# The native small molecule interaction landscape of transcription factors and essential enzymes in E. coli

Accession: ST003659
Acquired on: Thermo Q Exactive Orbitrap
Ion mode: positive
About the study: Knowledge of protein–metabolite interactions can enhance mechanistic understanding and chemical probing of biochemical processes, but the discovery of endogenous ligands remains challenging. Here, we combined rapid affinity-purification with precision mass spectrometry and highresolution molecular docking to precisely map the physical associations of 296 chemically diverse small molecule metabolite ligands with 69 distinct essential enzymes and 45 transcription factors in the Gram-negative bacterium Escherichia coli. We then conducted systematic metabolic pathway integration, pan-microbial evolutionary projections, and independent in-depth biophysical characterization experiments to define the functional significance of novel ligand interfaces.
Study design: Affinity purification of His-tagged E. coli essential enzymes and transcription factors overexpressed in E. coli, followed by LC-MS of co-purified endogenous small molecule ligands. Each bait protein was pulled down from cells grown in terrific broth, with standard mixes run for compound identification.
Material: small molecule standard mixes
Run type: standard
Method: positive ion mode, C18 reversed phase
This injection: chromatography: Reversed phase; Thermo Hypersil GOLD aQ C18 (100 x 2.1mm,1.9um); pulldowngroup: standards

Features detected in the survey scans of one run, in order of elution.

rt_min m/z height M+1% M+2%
8.90 703.873 4.8e4 - -
8.90 661.577 3.9e4 - -
8.91 548.494 5.8e4 - -
8.91 549.537 5.5e4 - -
8.91 269.211 5.1e4 - -
8.91 705.870 4.7e4 - -
8.91 349.182 4.6e4 - -
8.91 340.275 4.6e4 - -
8.93 265.216 5.2e4 - -
8.93 365.106 4.7e4 - -
8.93 221.190 4.0e4 - -
8.93 339.141 3.8e4 - -
8.95 701.642 7.7e4 - -
8.95 299.062 5.4e4 - -
8.95 299.258 4.7e4 - -
8.96 832.240 1.1e5 80 67
8.96 355.173 4.6e4 - -
8.98 484.472 7.1e4 - -
8.98 624.642 4.6e4 - -
9.00 772.274 1.1e5 66 -
9.02 596.610 6.5e4 - -
9.02 318.241 4.5e4 - -
9.02 291.194 4.4e4 - -
9.02 197.078 4.3e4 - -
9.05 155.107 4.3e4 - -
9.05 343.194 4.3e4 - -
9.07 201.073 4.2e4 - -
9.07 765.931 3.6e4 - -
9.09 177.993 4.7e4 - -
9.10 329.158 4.8e4 - -
9.10 291.230 3.5e4 - -
9.12 223.094 5.0e4 - -
9.12 628.499 4.7e4 - -
9.12 568.471 4.6e4 - -
9.12 703.873 4.4e4 - -
9.12 415.169 4.1e4 - -
9.14 353.157 4.6e4 - -
9.14 339.345 4.2e4 - -
9.14 183.138 3.7e4 - -
9.16 340.275 4.2e4 - -
